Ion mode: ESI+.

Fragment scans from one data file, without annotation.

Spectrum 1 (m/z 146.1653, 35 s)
146.165: 100

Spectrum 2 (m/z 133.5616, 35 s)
133.562: 100

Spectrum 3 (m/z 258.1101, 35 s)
258.110: 100

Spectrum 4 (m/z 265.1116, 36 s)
265.112: 100

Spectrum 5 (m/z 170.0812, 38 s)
170.081: 100

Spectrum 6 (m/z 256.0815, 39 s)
256.082: 100

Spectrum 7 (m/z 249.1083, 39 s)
245.113: 4;
249.108: 100

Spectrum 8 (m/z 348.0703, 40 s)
348.070: 100

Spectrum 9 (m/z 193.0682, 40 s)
193.068: 100

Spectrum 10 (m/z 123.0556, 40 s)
120.061: 3;
123.056: 100

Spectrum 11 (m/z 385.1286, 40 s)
385.129: 100

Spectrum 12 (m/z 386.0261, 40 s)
386.026: 100
